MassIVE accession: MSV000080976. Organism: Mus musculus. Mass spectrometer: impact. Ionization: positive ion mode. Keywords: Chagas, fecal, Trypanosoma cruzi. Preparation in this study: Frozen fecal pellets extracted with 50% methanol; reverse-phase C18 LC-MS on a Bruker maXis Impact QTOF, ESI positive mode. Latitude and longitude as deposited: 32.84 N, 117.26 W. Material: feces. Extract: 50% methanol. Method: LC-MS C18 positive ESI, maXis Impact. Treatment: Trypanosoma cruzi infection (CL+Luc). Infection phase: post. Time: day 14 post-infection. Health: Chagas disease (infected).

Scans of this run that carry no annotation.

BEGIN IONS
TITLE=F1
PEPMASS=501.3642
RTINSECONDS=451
501.3573 100
499.3766 23
467.3137 9
499.3331 7
208.0992 6
99.0845 5
175.1385 5
486.3413 4
205.1252 4
166.0880 4
END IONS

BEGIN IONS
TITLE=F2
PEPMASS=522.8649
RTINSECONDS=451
184.0776 100
104.1126 27
117.0963 22
447.2643 22
389.2207 15
521.3642 14
185.0804 13
496.8379 13
383.1901 12
505.3037 11
258.1156 10
175.1021 9
496.3324 9
520.3214 8
115.0823 7
117.0613 7
END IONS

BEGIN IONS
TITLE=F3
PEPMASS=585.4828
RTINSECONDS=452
279.2350 100
583.3577 34
261.2227 24
297.2465 24
583.8625 23
280.2386 19
131.0757 18
135.1210 11
547.3499 11
235.2092 10
253.2211 9
567.4625 9
95.0911 9
137.1365 9
547.8503 8
243.2125 8
109.1063 8
121.1049 6
179.1475 6
103.0811 5
217.2003 5
123.1210 5
END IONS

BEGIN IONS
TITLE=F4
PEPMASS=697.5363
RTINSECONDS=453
175.1365 100
117.0956 81
695.4356 40
233.1795 35
694.4536 34
99.0873 32
108.0938 31
694.9198 29
694.4130 24
89.0655 24
210.0479 21
118.0996 19
683.4192 18
126.0279 18
END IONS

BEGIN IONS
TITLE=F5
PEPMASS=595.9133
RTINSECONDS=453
131.0750 100
562.3705 70
117.0962 52
562.8788 37
175.1371 36
593.3615 21
462.2648 19
233.1802 16
133.0931 16
115.0787 14
132.0776 13
103.0804 13
569.8835 12
563.3655 11
569.3713 11
87.0524 11
594.3948 10
99.0851 10
310.3114 9
337.2524 9
END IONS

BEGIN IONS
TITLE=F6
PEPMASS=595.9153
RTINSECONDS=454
117.0948 100
131.0753 54
175.1376 52
562.3735 28
233.1774 23
593.3519 22
457.3271 21
103.0437 20
99.0850 20
462.2677 18
562.8703 18
115.0815 15
157.1242 14
593.4079 14
313.2071 13
361.1870 13
176.1431 11
477.2678 11
87.0494 11
569.3646 11
419.2227 10
247.1593 9
END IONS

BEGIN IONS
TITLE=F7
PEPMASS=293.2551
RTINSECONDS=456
95.0913 100
81.0760 74
109.1054 49
107.0919 31
173.1373 27
67.0607 23
91.0603 22
79.0597 21
105.0762 20
93.0782 20
135.1216 18
121.1058 17
163.1545 16
225.1927 14
131.0882 14
82.0788 14
149.1357 13
117.0757 12
94.0790 11
109.0740 10
END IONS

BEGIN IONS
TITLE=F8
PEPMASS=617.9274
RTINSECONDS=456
117.0958 100
175.1374 77
233.1799 37
405.2155 33
521.2878 28
103.0438 27
131.0765 27
579.3374 27
616.3438 25
115.0782 23
614.4144 23
157.1279 22
99.0868 22
163.1003 21
347.1731 21
157.1059 21
591.3889 20
591.8948 19
584.3790 18
313.2043 18
108.0912 17
540.0091 17
END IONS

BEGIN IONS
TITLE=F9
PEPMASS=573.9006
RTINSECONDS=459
117.0961 100
175.1385 86
103.0443 54
87.0500 49
433.2399 38
235.2108 38
375.2039 31
253.2182 31
233.1785 30
217.1984 29
491.2887 26
389.2500 25
157.1266 25
549.3221 24
547.3644 23
313.2013 23
276.0704 20
157.1072 19
135.1210 18
111.1215 18
161.0871 17
99.0838 16
END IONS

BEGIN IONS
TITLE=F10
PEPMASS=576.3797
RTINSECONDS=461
117.0955 100
103.0436 96
491.2879 96
175.1358 64
253.2195 62
375.2014 55
433.2430 54
547.3719 47
549.3418 46
389.2499 46
115.0822 45
269.2502 45
237.2276 41
97.1056 39
573.3789 39
313.2036 38
547.8811 37
157.1264 36
END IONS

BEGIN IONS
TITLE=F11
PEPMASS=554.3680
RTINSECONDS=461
117.0956 100
525.8546 55
525.3506 47
313.1978 45
505.3033 40
175.1370 39
131.0757 34
115.0806 33
389.2167 33
389.2506 31
447.2607 31
255.1587 29
157.1304 28
99.0861 28
371.2516 26
331.2140 24
87.0499 22
END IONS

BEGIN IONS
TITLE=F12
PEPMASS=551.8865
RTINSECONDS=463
117.0965 100
175.1370 61
525.3541 54
389.2130 48
117.0600 46
505.3019 42
447.2625 40
525.8552 37
233.1781 29
331.2107 29
506.2975 25
157.1293 24
115.0826 21
331.1752 21
545.3733 20
255.1610 20
371.2453 20
133.1011 18
END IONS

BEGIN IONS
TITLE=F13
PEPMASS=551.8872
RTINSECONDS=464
525.3522 100
117.0953 98
525.8588 65
117.0589 51
447.2574 50
389.2168 49
175.1376 49
505.2972 43
371.2440 30
448.2674 28
550.3385 28
81.0342 27
233.1796 26
157.0909 25
END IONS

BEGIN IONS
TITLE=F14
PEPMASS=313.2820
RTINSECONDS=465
95.0908 100
81.0754 73
109.1060 69
133.1051 58
83.0913 50
135.1218 46
107.0903 45
121.1065 45
147.1225 43
93.0764 39
119.0899 36
149.1371 32
105.0754 29
97.1059 29
123.1217 27
161.1374 24
91.0608 21
111.0869 19
175.1521 17
79.0600 17
163.1525 17
97.0708 16
END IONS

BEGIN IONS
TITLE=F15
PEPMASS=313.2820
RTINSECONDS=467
95.0910 100
109.1063 54
81.0760 53
121.1064 47
135.1212 46
83.0911 34
133.1059 34
97.1057 32
107.0900 30
147.1214 30
149.1369 26
105.0756 26
119.0903 25
93.0746 24
161.1374 23
79.0602 23
91.0590 20
163.1533 20
97.0701 19
123.1211 18
175.1522 18
69.0762 16
END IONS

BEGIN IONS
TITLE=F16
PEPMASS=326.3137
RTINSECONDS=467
308.2991 100
309.2845 58
83.0918 31
135.1219 30
121.1051 27
95.0911 26
109.1069 22
310.2849 21
81.0759 20
97.1069 20
93.0756 18
149.1371 17
107.0916 14
79.0606 14
62.0674 12
265.2605 10
69.0770 10
123.1207 8
165.1707 7
98.0643 7
163.1533 7
186.2262 6
END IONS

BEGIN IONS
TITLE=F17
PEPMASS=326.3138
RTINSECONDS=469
308.2987 100
309.2821 65
95.0906 54
135.1217 43
121.1055 31
109.1064 29
81.0745 27
93.0758 27
83.0910 25
97.1060 25
69.0764 16
149.1368 15
62.0679 13
107.0908 12
79.0598 11
67.0600 11
122.1091 9
247.2472 9
139.1159 8
265.2577 8
111.1214 7
153.1301 6
END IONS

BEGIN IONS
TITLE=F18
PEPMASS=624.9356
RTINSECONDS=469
622.0313 100
117.0958 42
175.1374 29
623.0336 22
540.0049 18
233.1790 16
99.0858 13
593.3536 12
157.1261 10
103.0447 9
115.0798 9
535.3074 9
205.1091 8
419.2269 8
87.0492 8
389.2566 8
157.1088 8
361.1898 7
108.0905 7
477.2671 7
118.0983 6
186.1279 6
END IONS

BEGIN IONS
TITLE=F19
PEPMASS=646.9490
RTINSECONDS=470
117.0961 100
175.1369 74
103.0440 49
233.1810 42
579.3301 37
637.3823 36
643.4419 35
335.2561 34
645.4399 30
521.2900 27
108.0906 27
371.2428 26
186.1260 24
157.1068 23
644.4536 22
405.2098 22
191.0972 22
313.2033 21
331.2216 21
347.1695 21
620.9172 20
291.2187 20
END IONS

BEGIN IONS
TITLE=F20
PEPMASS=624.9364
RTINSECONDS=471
622.0308 100
117.0960 34
623.0331 20
175.1373 19
593.3527 14
233.1778 14
598.3993 12
535.3118 12
103.0440 11
621.4229 9
147.0711 9
477.2665 9
115.0802 9
99.0856 9
205.1112 8
157.1257 8
540.0052 8
419.2302 8
361.1896 8
186.1272 6
477.9933 5
303.1446 5
END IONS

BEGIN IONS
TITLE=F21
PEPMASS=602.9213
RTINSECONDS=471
117.0963 100
175.1383 59
103.0435 43
233.1792 32
161.0859 30
87.0506 29
433.2422 28
108.0914 27
375.2021 27
157.1270 21
576.8805 20
99.0855 20
186.1292 19
491.2844 19
137.1100 18
255.1579 17
389.2512 17
313.2044 16
549.3242 15
115.0808 15
165.0940 15
576.3767 15
END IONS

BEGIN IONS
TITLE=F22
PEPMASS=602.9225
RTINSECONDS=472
117.0959 100
175.1360 78
103.0441 49
108.0904 43
491.2865 41
549.3284 41
233.1788 39
87.0504 36
157.1256 32
433.2453 32
375.1989 32
576.3902 31
576.8904 27
99.0848 22
331.2103 22
389.2524 21
165.0938 20
255.1628 18
79.0707 18
599.4017 18
115.0791 17
161.0837 17
END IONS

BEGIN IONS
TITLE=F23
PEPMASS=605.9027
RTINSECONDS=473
117.0965 100
103.0445 59
175.1369 49
165.0964 48
576.3873 46
549.3201 46
233.1786 40
375.1979 40
433.2418 34
491.2879 33
603.4194 30
131.0772 28
115.0799 28
157.1277 27
317.1560 25
471.3503 24
99.0871 22
389.2611 22
604.3766 21
371.2452 20
563.3829 20
277.2224 19
END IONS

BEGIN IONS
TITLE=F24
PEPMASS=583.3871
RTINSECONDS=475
389.2182 100
554.3762 95
447.2608 84
117.0599 77
331.2102 74
554.8757 73
563.3396 64
505.3039 59
117.0966 58
175.1359 47
331.1794 42
108.0913 38
175.1004 37
233.1779 35
87.0513 34
313.1985 34
131.0733 32
95.0897 27
429.2845 27
371.2542 27
255.1616 25
371.2108 24
END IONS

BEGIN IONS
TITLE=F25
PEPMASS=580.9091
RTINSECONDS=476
117.0959 100
554.3790 44
175.1383 40
505.3040 37
117.0584 37
554.8788 36
233.1806 34
389.2122 32
563.3433 30
331.2121 27
389.2530 26
390.2570 23
506.3109 22
447.2507 22
447.2998 22
131.0767 19
313.1680 19
564.3510 19
331.1693 16
313.2047 16
99.0874 15
175.1019 15
END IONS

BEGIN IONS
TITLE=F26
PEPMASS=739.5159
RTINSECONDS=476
263.1427 100
459.3604 92
86.1020 58
116.0754 48
120.0857 45
737.4886 34
460.3630 32
233.1700 29
737.9891 28
261.1625 18
264.1470 18
364.2885 17
477.3684 16
346.2750 15
117.0964 15
175.1358 9
461.3633 8
478.3760 8
336.2892 7
87.1063 7
121.0896 6
624.4380 5
END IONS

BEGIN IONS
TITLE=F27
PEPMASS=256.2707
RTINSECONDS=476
256.2672 100
102.0969 12
88.0830 8
130.1263 3
135.9769 3
200.2094 3
END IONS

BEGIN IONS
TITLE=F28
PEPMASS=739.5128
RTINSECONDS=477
737.4869 100
263.1425 92
737.9891 78
459.3604 66
120.0857 62
86.1022 46
116.0752 39
460.3635 28
117.0966 25
233.1703 22
264.1475 19
346.2778 18
175.1358 18
261.1652 15
364.2874 11
624.4377 11
477.3688 9
99.0868 9
625.4442 6
505.3408 6
108.0891 6
133.0917 6
END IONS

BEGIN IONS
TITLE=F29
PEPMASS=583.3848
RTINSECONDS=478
583.3782 100
389.2169 4
447.2534 4
175.1395 4
117.0600 4
117.0950 3
554.3762 3
389.2670 2
448.2653 2
505.2927 2
118.0986 2
564.3396 2
255.1621 2
87.0492 2
563.3333 2
175.1019 2
563.3695 2
99.0882 2
313.1660 2
301.1588 1
332.1772 1
555.3672 1
END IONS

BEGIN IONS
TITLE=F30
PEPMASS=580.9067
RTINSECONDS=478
117.0955 100
554.3740 60
447.2574 47
563.3465 44
117.0623 43
175.1380 42
389.2235 40
186.1261 25
554.8765 25
157.1248 24
301.1570 24
101.1031 23
233.1785 23
564.3488 23
115.0804 23
505.2995 22
579.3414 22
389.2553 22
302.1619 21
189.1222 20
99.0854 19
313.2076 19
END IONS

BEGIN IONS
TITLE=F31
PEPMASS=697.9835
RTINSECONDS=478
117.0948 100
175.1381 85
115.0806 38
99.0857 32
694.4619 32
233.1790 30
87.0494 28
103.0434 27
157.1236 26
108.0910 25
391.1992 24
449.2383 23
565.3244 23
681.4128 21
157.1108 21
131.0731 21
186.1316 20
623.3587 18
333.1570 17
133.0910 15
291.2198 15
682.4207 14
END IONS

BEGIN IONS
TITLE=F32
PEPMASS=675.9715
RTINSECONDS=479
117.0957 100
175.1368 57
233.1785 28
108.0895 27
103.0447 21
87.0498 19
99.0872 16
115.0809 15
133.0926 13
131.0745 12
157.1288 11
463.2570 11
405.2128 10
313.2037 9
672.4411 8
638.3818 8
307.1809 7
234.1778 7
672.9397 7
371.2427 6
347.1696 6
429.2865 6
END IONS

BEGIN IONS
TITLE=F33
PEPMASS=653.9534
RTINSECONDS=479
117.0961 100
175.1372 53
233.1766 23
157.1245 21
87.0502 21
108.0923 21
389.2520 20
205.1092 19
255.1629 18
147.0701 18
103.0429 18
186.1275 16
99.0862 16
651.4218 15
115.0780 14
419.2290 13
131.0747 13
176.1418 12
593.3542 12
620.4120 10
477.2704 10
197.1173 10
END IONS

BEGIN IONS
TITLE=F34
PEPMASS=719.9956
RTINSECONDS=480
117.0961 100
716.4747 100
175.1378 74
133.0900 43
716.9790 38
233.1805 36
99.0856 34
715.9666 34
87.0501 31
717.4882 30
131.0741 27
667.3793 25
157.1263 24
177.1143 23
115.0794 20
609.3441 20
103.0459 17
447.2894 17
313.2011 16
108.0924 16
255.1599 16
308.2980 16
END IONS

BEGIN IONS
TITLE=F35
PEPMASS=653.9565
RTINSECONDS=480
117.0958 100
175.1370 71
186.1270 36
87.0497 34
233.1771 29
99.0857 26
157.1272 25
651.3922 24
313.2025 23
627.4211 22
103.0442 20
81.0363 18
371.2406 16
205.1111 16
535.3100 15
477.2751 15
361.1814 15
650.4303 15
593.3548 15
137.1098 13
419.2259 13
652.3956 12
END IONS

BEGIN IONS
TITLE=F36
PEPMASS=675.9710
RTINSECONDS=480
117.0959 100
175.1368 56
103.0444 31
99.0860 25
137.1119 23
115.0796 22
313.2038 22
108.0915 21
233.1769 21
186.1272 20
521.2924 18
133.0906 18
637.3773 18
405.2062 17
649.4384 16
672.4459 15
347.1709 14
157.1290 14
579.3342 14
177.1165 14
191.0965 13
291.2204 13
END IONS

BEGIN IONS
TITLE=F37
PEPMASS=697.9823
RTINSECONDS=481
117.0955 100
694.4659 83
175.1369 51
103.0440 34
233.1791 30
694.9763 26
133.0929 25
565.3195 23
108.0918 23
623.3623 23
333.1530 22
389.2501 21
157.1242 21
186.1254 19
131.0758 19
81.0387 19
99.0853 18
147.0681 18
507.2830 18
391.1922 17
681.4054 17
118.0993 16
END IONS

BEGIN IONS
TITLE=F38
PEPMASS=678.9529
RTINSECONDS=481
117.0954 100
175.1376 76
637.3807 54
463.2553 44
157.1076 43
579.3387 39
389.2527 38
313.2009 37
233.1772 33
405.2121 33
347.1722 30
521.2950 29
115.0799 28
87.0497 26
447.2920 22
331.2100 21
638.3854 19
99.0842 19
649.4323 19
677.4136 18
81.0360 16
103.0441 16
END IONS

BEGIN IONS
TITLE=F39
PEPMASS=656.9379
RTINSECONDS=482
117.0961 100
175.1380 76
419.2290 61
477.2718 45
103.0452 44
313.2022 43
593.3513 39
389.2504 38
157.1259 37
651.3917 36
87.0498 33
99.0854 31
81.0385 31
233.1773 29
535.3063 29
186.1276 28
255.1595 28
108.0921 28
627.4202 27
361.1876 26
147.0685 25
331.2123 24
END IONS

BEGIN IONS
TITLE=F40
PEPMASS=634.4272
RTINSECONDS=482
117.0961 100
175.1390 71
108.0918 53
103.0438 50
87.0500 49
607.3683 42
433.2446 34
157.1256 33
233.1779 31
99.0851 30
186.1297 28
313.2034 27
375.2003 27
389.2538 22
157.1082 20
491.2834 18
291.2187 17
331.2137 17
605.4091 17
631.4546 17
115.0802 16
255.1603 16
END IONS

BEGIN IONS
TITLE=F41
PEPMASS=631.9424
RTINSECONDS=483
117.0954 100
175.1367 93
103.0437 64
375.2004 53
233.1767 45
607.3699 43
157.1272 41
491.2856 41
115.0801 36
108.0913 35
99.0846 35
433.2424 34
87.0494 31
549.3254 29
133.0906 27
389.2528 24
371.2433 23
605.4098 21
313.1985 20
415.2606 20
447.2907 18
628.4254 16
END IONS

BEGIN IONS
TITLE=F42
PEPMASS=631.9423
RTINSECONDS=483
117.0964 100
175.1375 68
157.1256 41
233.1786 39
103.0437 33
389.2518 32
491.2846 31
99.0864 31
433.2396 27
549.3271 27
87.0497 27
607.3643 26
108.0919 25
375.2003 24
137.1125 24
161.0857 24
331.2107 23
157.1082 22
115.0808 22
133.0898 20
605.4092 20
505.3350 18
END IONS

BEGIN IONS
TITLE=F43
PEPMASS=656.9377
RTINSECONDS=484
117.0954 100
175.1383 64
651.3900 60
419.2274 49
627.4165 48
477.2701 47
593.3505 43
157.1066 43
389.2542 37
313.2009 32
115.0806 32
233.1751 32
361.1869 30
331.2143 30
99.0872 28
447.2967 28
535.3070 28
157.1264 23
627.9152 22
186.1285 21
108.0917 20
147.0716 20
END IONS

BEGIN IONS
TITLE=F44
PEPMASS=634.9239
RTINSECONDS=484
117.0963 100
175.1373 60
433.2421 50
103.0445 49
607.3652 39
491.2804 38
375.2017 37
549.3301 37
115.0816 31
605.4109 30
389.2527 30
233.1778 28
157.1266 27
608.3757 26
447.2924 25
161.0846 24
108.0894 22
186.1289 21
99.0861 21
255.1573 17
605.9111 17
434.2513 17
END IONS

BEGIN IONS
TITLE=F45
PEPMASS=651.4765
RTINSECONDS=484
649.4336 100
649.9366 69
175.1380 22
117.0964 19
157.1277 9
535.3074 9
648.4193 8
593.3558 6
389.2551 6
361.1841 6
103.0450 6
477.2723 6
313.2044 6
157.1038 5
99.0846 5
172.0966 5
115.0773 5
147.0670 5
233.1791 5
108.0917 4
447.2873 4
103.0811 4
END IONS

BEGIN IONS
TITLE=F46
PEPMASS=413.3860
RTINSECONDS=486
149.1010 100
189.1312 43
151.0800 26
175.1160 15
191.1105 11
150.1047 11
190.1367 8
205.1232 8
203.1481 7
121.1065 5
152.0831 4
END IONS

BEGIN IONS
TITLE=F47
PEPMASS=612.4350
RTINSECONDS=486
117.0973 100
175.1373 56
157.1266 44
233.1776 43
313.1999 42
583.3967 42
99.0843 39
505.3007 38
447.2572 37
610.3358 34
108.0904 33
609.3449 30
583.8964 29
389.2140 27
471.3829 25
117.0582 24
331.1799 23
389.2578 20
END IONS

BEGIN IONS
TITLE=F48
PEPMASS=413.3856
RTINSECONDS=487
149.1010 100
189.1310 60
151.0818 16
150.1058 13
191.1123 10
175.1196 10
190.1359 9
413.3832 6
91.0593 4
END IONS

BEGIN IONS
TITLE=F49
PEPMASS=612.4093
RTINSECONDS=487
117.0959 100
175.1362 85
389.2535 48
117.0611 43
505.2976 40
389.2184 39
447.2649 37
233.1781 37
157.1079 29
563.3549 26
583.3950 25
583.9008 25
81.0373 23
313.1994 23
609.3450 21
279.2337 20
175.0961 19
186.1251 18
157.1284 17
448.2582 16
89.0661 16
429.2821 15
END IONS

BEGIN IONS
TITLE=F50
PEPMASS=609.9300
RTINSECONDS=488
117.0964 100
175.1369 97
583.3923 85
233.1785 72
389.2157 70
117.0602 67
563.3446 66
389.2553 49
583.8954 48
157.1266 48
447.2706 48
108.0921 46
175.1019 45
606.7277 45
99.0864 42
606.4163 37
157.1088 34
87.0506 33
131.0752 32
313.2036 30
331.1743 29
505.3006 28
END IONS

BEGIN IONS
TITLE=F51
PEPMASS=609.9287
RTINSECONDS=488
117.0967 100
583.8945 57
175.1370 52
389.2175 47
115.0812 41
233.1774 40
563.3405 38
564.3437 38
447.2616 36
117.0602 36
583.4010 35
371.2473 28
313.2011 28
545.3734 28
157.1262 27
108.0914 26
505.3001 25
99.0852 25
331.1737 25
389.2621 23
607.3873 23
606.4154 22
END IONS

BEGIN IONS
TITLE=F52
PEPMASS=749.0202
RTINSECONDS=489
117.0958 100
175.1373 97
233.1778 37
745.5014 35
115.0805 31
103.0452 28
157.1243 28
99.0863 27
157.1113 25
725.4393 25
87.0495 24
377.1836 24
291.2209 21
186.1264 20
667.3838 20
747.4269 19
389.2563 19
133.0918 18
747.4858 17
745.9972 17
493.2617 17
609.3440 17
END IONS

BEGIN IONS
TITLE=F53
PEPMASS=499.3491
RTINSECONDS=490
499.3425 100
497.3571 8
481.3300 2
133.0914 1
END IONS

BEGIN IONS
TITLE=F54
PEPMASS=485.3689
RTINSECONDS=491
485.3629 100
483.3844 80
321.2793 69
482.3708 16
322.2810 15
482.2654 7
483.2916 7
399.3271 4
END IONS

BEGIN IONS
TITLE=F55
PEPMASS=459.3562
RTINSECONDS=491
165.0956 100
457.3542 33
166.0985 22
205.1273 13
149.1007 12
177.0938 9
235.0679 9
203.1122 9
121.1055 8
123.1198 8
197.0846 8
299.2373 7
109.1066 7
457.2971 6
419.1241 6
95.0935 5
137.1366 5
137.1008 5
441.3361 5
177.1319 4
END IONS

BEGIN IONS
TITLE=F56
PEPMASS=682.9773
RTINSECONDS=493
117.0957 100
175.1371 81
103.0440 40
233.1779 34
99.0863 31
157.1272 31
87.0496 31
389.2537 29
477.2674 28
419.2268 26
115.0807 24
651.3933 24
535.3093 20
593.3543 19
108.0902 19
157.1075 18
205.1130 15
291.2242 15
313.1996 15
361.1880 14
679.4415 14
147.0693 12
END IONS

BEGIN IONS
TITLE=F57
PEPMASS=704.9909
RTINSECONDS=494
117.0958 100
175.1370 69
233.1780 51
184.0782 50
103.0438 31
695.4216 31
157.1259 31
108.0911 30
463.2558 30
87.0484 29
637.3793 28
701.4706 27
331.2114 26
521.3000 26
701.9675 25
157.1119 24
579.3394 24
313.2018 22
186.1315 19
405.2115 19
347.1717 19
163.1013 18
END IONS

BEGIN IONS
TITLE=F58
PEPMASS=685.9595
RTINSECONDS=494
117.0954 100
175.1383 85
535.3092 48
419.2267 46
593.3574 45
389.2541 45
233.1785 36
651.3931 36
103.0441 35
331.2130 32
447.2938 30
186.1287 30
157.1066 29
477.2684 27
361.1848 25
157.1273 22
137.1115 22
99.0856 20
87.0480 19
313.2045 19
652.3963 17
505.3343 17
END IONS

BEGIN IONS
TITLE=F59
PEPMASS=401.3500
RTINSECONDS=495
109.0699 100
97.0700 63
383.3355 27
123.0850 22
299.2399 17
149.1376 10
121.1059 9
95.0917 9
147.1215 9
135.1219 9
161.1366 9
159.1209 8
177.1310 8
109.1059 8
133.1050 8
173.1366 8
119.0919 7
145.1065 7
110.0726 7
384.3368 6
271.2079 6
365.3202 6
END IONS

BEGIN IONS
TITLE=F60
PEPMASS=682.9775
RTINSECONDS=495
175.1369 100
117.0960 68
233.1783 47
157.1272 47
679.4598 36
593.3464 32
205.1110 31
477.2722 28
535.3165 28
103.0440 27
389.2507 26
651.3902 25
447.2978 25
157.1088 24
108.0919 24
419.2304 24
680.4541 22
99.0848 20
361.1852 20
313.2000 20
679.5182 18
147.0706 18
END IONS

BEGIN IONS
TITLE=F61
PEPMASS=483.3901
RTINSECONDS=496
481.3661 100
321.2789 27
481.2610 19
END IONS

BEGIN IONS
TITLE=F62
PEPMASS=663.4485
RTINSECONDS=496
117.0957 100
175.1371 81
549.3289 57
433.2418 50
491.2846 43
233.1786 40
331.2070 39
161.0863 35
661.4588 35
607.3695 35
103.0444 35
186.1282 31
157.1082 30
115.0812 30
99.0861 29
389.2543 29
447.2965 28
375.2017 27
634.4273 27
108.0910 20
157.1246 20
313.2021 19
END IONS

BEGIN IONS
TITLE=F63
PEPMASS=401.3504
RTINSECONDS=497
109.0700 100
97.0703 64
401.3446 27
383.3339 20
123.0856 17
299.2401 13
95.0912 10
121.1065 9
149.1373 8
159.1213 8
177.1320 8
133.1070 8
81.0757 8
147.1213 8
109.1063 8
110.0734 8
135.1214 8
161.1375 7
107.0905 7
365.3229 6
123.1218 6
145.1059 6
END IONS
